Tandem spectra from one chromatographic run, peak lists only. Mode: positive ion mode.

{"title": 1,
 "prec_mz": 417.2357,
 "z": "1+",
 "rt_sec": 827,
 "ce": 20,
 "msms": {"55.017": 75,"57.071": 100,"69.070": 42,"98.984": 42,"103.077": 9,"135.115": 33,"136.085": 9,"142.939": 35,"149.132": 93,"151.145": 41,"155.010": 89,"161.130": 34,"162.947": 53,"174.989": 39,"187.236": 9,"232.824": 34,"242.844": 22,"245.222": 25,"263.237": 92,"264.240": 52,"409.171": 20,"417.239": 39}}

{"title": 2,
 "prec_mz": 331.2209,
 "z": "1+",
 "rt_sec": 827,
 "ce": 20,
 "msms": {"57.008": 8,"57.069": 63,"69.034": 27,"118.973": 23,"127.054": 32,"247.193": 11,"258.101": 8,"264.230": 8,"308.152": 8,"316.365": 8,"331.219": 100}}

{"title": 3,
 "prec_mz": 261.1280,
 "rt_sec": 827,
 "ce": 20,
 "msms": {"55.055": 35,"69.380": 7,"70.624": 7,"85.805": 7,"124.509": 7,"168.527": 7,"261.129": 100}}

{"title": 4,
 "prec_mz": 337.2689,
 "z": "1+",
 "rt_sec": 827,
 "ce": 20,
 "msms": {"41.039": 56,"43.055": 56,"55.054": 100,"96.114": 9,"167.175": 9,"185.132": 45,"232.851": 36,"249.145": 37,"256.264": 43,"300.780": 9,"321.312": 45,"337.272": 51}}

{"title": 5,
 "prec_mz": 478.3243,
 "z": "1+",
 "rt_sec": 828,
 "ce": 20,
 "msms": {"93.019": 29,"121.099": 42,"144.086": 27,"199.775": 9,"200.152": 12,"283.257": 42,"308.291": 16,"329.220": 34,"329.323": 9,"346.700": 9,"359.178": 28,"398.136": 35,"401.097": 18,"428.939": 47,"433.803": 100,"461.194": 10,"462.217": 29,"475.835": 9}}

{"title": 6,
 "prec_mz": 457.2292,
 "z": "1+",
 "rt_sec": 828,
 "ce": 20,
 "msms": {"55.055": 17,"67.055": 20,"107.048": 5,"122.973": 23,"135.084": 18,"142.939": 22,"149.130": 16,"175.146": 12,"183.870": 3,"185.120": 15,"189.058": 15,"195.004": 30,"219.877": 13,"230.053": 15,"231.172": 17,"241.192": 11,"337.272": 14,"359.258": 6,"364.851": 3,"371.087": 4,"396.203": 15,"398.061": 21,"400.468": 8,"402.967": 3,"404.787": 3,"412.804": 11,"417.310": 22,"426.308": 6,"439.221": 18,"441.249": 22,"457.229": 100}}

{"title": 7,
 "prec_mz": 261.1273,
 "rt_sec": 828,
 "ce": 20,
 "msms": {"56.943": 31,"57.033": 57,"70.063": 12,"112.074": 78,"112.087": 15,"142.957": 100,"147.868": 12,"157.932": 78}}

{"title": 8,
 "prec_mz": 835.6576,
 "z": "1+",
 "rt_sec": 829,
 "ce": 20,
 "msms": {"60.050": 4,"137.132": 22,"146.980": 35,"169.101": 16,"184.074": 34,"273.214": 19,"366.209": 16,"414.092": 10,"416.205": 21,"446.258": 13,"478.195": 13,"479.325": 13,"535.141": 19,"574.768": 6,"577.508": 21,"605.558": 11,"650.127": 10,"651.528": 32,"651.583": 14,"652.538": 15,"652.593": 100,"653.533": 19,"653.586": 23,"653.600": 31,"654.606": 13,"657.583": 10,"737.487": 11,"776.588": 43,"780.533": 17,"788.024": 27,"808.634": 13,"815.495": 8,"827.545": 14,"833.580": 11,"833.643": 13,"835.652": 87}}

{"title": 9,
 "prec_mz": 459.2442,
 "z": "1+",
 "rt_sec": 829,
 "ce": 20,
 "msms": {"81.070": 54,"134.998": 9,"175.146": 71,"185.132": 41,"191.142": 18,"199.143": 25,"204.980": 9,"258.829": 9,"263.168": 43,"263.255": 30,"271.229": 45,"287.234": 42,"288.239": 100,"289.243": 31,"310.833": 11,"316.180": 35,"327.225": 36,"335.216": 58,"341.964": 9,"371.186": 9,"398.059": 10,"398.088": 38,"428.300": 38,"459.244": 55}}

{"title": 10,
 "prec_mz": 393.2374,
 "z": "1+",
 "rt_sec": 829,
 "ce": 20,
 "msms": {"41.038": 29,"43.019": 41,"44.050": 23,"46.908": 8,"57.070": 30,"71.084": 8,"71.092": 17,"86.095": 8,"125.000": 32,"155.009": 45,"184.070": 100,"185.077": 25,"187.856": 8,"226.016": 37,"236.235": 49,"264.267": 52,"265.269": 56}}

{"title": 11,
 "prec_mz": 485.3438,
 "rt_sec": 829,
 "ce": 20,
 "msms": {"45.034": 100,"57.069": 42,"80.068": 19,"133.084": 38,"133.101": 46,"193.121": 48,"195.113": 52,"201.088": 43,"293.832": 42,"335.253": 60,"339.220": 10,"356.413": 10,"437.079": 10,"468.138": 29,"468.808": 10,"473.349": 10,"478.331": 35}}

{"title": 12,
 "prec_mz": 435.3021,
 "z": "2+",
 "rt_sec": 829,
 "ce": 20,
 "msms": {"41.039": 37,"57.033": 29,"58.547": 5,"59.050": 38,"62.817": 5,"67.054": 18,"69.070": 28,"87.961": 5,"98.982": 7,"134.699": 5,"155.009": 53,"161.132": 20,"163.147": 22,"173.018": 23,"184.075": 29,"188.993": 31,"190.097": 24,"196.100": 19,"238.072": 13,"242.003": 27,"251.132": 26,"263.235": 42,"264.240": 21,"265.268": 21,"280.128": 43,"296.126": 22,"315.111": 16,"337.272": 100,"337.301": 27,"339.287": 16,"414.829": 21,"435.308": 11,"437.171": 14,"437.267": 8,"478.230": 23,"588.430": 16}}

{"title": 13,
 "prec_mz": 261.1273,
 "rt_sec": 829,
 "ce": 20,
 "msms": {"55.935": 71,"131.993": 14,"199.775": 14,"252.279": 59,"261.127": 100}}

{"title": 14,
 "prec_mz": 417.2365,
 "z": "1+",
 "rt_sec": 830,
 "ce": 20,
 "msms": {"55.054": 100,"67.055": 54,"131.054": 33,"136.932": 13,"142.892": 13,"148.002": 53,"155.008": 57,"159.038": 66,"223.023": 50,"229.146": 13,"247.239": 49,"263.239": 59,"264.237": 39,"275.278": 13,"303.153": 76,"317.851": 13,"381.267": 69}}

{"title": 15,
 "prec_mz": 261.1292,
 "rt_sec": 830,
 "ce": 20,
 "msms": {"40.026": 22,"120.079": 22,"121.062": 68,"261.128": 100}}

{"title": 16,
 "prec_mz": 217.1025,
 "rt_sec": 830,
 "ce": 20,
 "msms": {"47.417": 23,"53.039": 100,"58.232": 23,"67.353": 23,"75.214": 23,"109.575": 23,"156.708": 23,"158.383": 23}}

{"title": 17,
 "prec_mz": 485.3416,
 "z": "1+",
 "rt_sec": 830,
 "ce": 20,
 "msms": {"45.034": 100,"45.045": 21,"59.091": 10,"100.108": 10,"121.062": 38,"124.997": 53,"151.917": 10,"177.108": 45,"178.111": 45,"184.073": 46,"194.007": 22,"203.855": 43,"232.080": 62,"316.306": 10,"386.264": 35,"426.313": 46,"441.827": 38}}

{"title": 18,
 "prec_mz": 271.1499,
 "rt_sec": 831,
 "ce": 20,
 "msms": {"43.053": 76,"53.040": 75,"55.055": 68,"57.070": 57,"89.058": 71,"147.076": 100,"191.103": 52,"240.767": 14}}

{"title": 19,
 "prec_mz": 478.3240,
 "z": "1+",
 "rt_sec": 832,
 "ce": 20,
 "msms": {"45.033": 72,"100.049": 13,"113.985": 13,"135.078": 63,"169.066": 100,"225.098": 46,"229.070": 13,"328.862": 13,"337.272": 59,"369.108": 13,"417.814": 69,"461.195": 87,"462.209": 42,"469.693": 49,"478.327": 46}}

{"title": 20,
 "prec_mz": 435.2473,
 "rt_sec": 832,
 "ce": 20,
 "msms": {"43.054": 54,"55.054": 17,"57.034": 28,"57.070": 37,"68.057": 6,"69.069": 28,"98.983": 9,"99.689": 7,"99.932": 7,"124.996": 50,"147.114": 37,"152.994": 21,"155.008": 100,"163.146": 17,"165.894": 26,"173.024": 40,"181.313": 6,"184.070": 52,"196.871": 6,"242.005": 29,"245.225": 15,"258.001": 18,"263.231": 44,"264.242": 19,"265.245": 49,"296.121": 14,"317.141": 32,"337.272": 61,"354.265": 34,"376.235": 37,"414.355": 6,"417.179": 29}}

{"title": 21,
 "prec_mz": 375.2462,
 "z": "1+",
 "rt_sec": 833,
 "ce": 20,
 "msms": {"75.020": 3,"92.013": 3,"99.066": 12,"184.101": 3,"186.884": 6,"189.780": 3,"191.921": 13,"204.980": 23,"211.039": 13,"232.197": 3,"235.130": 17,"296.125": 47,"305.910": 3,"344.310": 12,"357.271": 8,"375.246": 100}}

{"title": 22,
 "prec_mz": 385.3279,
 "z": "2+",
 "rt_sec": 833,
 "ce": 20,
 "msms": {"43.054": 32,"52.172": 5,"60.077": 18,"92.113": 5,"100.076": 22,"103.862": 5,"109.097": 18,"124.999": 35,"132.148": 5,"138.777": 5,"146.973": 22,"166.061": 26,"180.101": 27,"181.953": 5,"184.071": 100,"185.077": 15,"231.283": 5,"235.239": 21,"236.236": 46,"237.598": 5,"264.266": 23,"265.276": 27,"280.352": 5,"311.888": 16,"319.301": 30,"322.227": 6,"340.350": 27,"349.862": 5,"387.272": 21,"430.825": 5,"447.389": 7,"472.358": 5,"556.644": 5,"662.375": 5,"685.748": 5}}

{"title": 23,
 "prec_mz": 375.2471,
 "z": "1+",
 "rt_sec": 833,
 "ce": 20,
 "msms": {"40.961": 11,"133.098": 10,"150.807": 2,"197.081": 16,"258.161": 10,"267.230": 2,"292.191": 10,"295.353": 12,"296.124": 29,"375.247": 100}}

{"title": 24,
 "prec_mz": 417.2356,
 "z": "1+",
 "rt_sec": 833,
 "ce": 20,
 "msms": {"45.033": 41,"51.961": 8,"81.068": 33,"96.870": 8,"128.007": 8,"155.010": 100,"161.038": 8,"184.075": 48,"185.134": 47,"231.010": 33,"263.230": 96,"265.032": 34,"276.116": 8,"311.286": 34,"335.158": 16,"358.886": 8,"359.211": 8}}

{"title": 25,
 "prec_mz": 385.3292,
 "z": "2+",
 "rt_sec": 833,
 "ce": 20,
 "msms": {"40.144": 8,"41.038": 66,"43.198": 8,"59.977": 8,"71.082": 47,"85.319": 8,"95.966": 8,"116.303": 8,"134.285": 8,"135.922": 58,"165.881": 8,"184.073": 57,"184.096": 58,"186.077": 23,"216.976": 20,"237.237": 29,"252.636": 8,"261.074": 41,"264.266": 100,"265.271": 57,"265.542": 8,"278.290": 35,"376.072": 38,"387.073": 13,"406.298": 12,"416.693": 8,"426.076": 8,"584.354": 8,"590.365": 8,"603.753": 8,"608.276": 8,"628.415": 8}}

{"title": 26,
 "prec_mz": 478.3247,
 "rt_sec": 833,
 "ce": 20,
 "msms": {"82.073": 100,"124.939": 57,"134.909": 14,"138.976": 21,"152.078": 68,"158.137": 14,"171.820": 14,"197.785": 14,"203.070": 54,"273.188": 14,"301.170": 51,"327.728": 14,"337.276": 24,"339.287": 75,"374.378": 63,"375.340": 14,"391.241": 14,"396.228": 56,"437.206": 51,"437.427": 14,"440.203": 73,"461.196": 40,"462.200": 48,"463.220": 59,"478.320": 62}}

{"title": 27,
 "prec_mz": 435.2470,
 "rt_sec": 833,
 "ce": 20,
 "msms": {"41.044": 27,"43.017": 18,"55.053": 16,"67.054": 66,"69.070": 44,"97.102": 27,"98.983": 24,"112.072": 19,"122.974": 23,"129.062": 17,"144.092": 15,"147.118": 17,"149.130": 17,"155.009": 55,"156.989": 5,"177.159": 10,"184.072": 30,"209.065": 23,"226.880": 7,"226.991": 25,"245.226": 24,"257.044": 11,"263.235": 49,"264.238": 16,"296.111": 12,"305.226": 8,"329.888": 4,"337.272": 100,"337.332": 5,"339.288": 46,"349.627": 4,"356.169": 23,"414.822": 23,"435.244": 19}}

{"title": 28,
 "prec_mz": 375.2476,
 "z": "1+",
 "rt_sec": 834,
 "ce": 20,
 "msms": {"167.068": 4,"171.079": 16,"173.083": 14,"197.077": 15,"211.035": 11,"242.723": 5,"261.223": 9,"275.912": 3,"291.342": 3,"296.118": 15,"297.126": 19,"298.136": 7,"302.774": 3,"360.186": 10,"375.247": 100}}

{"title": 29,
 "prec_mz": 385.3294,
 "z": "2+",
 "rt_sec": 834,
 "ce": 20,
 "msms": {"50.480": 5,"55.056": 20,"56.057": 27,"57.070": 27,"63.049": 5,"72.079": 30,"89.418": 5,"90.706": 5,"107.160": 5,"109.046": 5,"117.067": 24,"122.445": 5,"131.084": 23,"135.115": 29,"155.659": 5,"173.673": 5,"184.072": 100,"195.181": 5,"198.004": 34,"220.960": 19,"220.979": 5,"235.150": 23,"236.231": 38,"264.264": 98,"265.272": 46,"265.695": 9,"267.138": 18,"271.200": 7,"307.589": 5,"324.326": 29,"325.198": 12,"340.350": 29,"367.327": 16,"387.207": 24,"399.956": 11,"400.261": 24}}

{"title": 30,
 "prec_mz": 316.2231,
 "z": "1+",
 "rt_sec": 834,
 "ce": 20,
 "msms": {"40.029": 35,"67.879": 5,"69.033": 20,"107.086": 25,"147.079": 22,"156.991": 5,"172.094": 5,"174.868": 20,"192.158": 5,"202.030": 28,"247.132": 9,"273.744": 5,"300.225": 33,"316.221": 100}}

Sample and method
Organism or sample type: Homo sapiens
Instrument: Bruker TIMS tof MS
This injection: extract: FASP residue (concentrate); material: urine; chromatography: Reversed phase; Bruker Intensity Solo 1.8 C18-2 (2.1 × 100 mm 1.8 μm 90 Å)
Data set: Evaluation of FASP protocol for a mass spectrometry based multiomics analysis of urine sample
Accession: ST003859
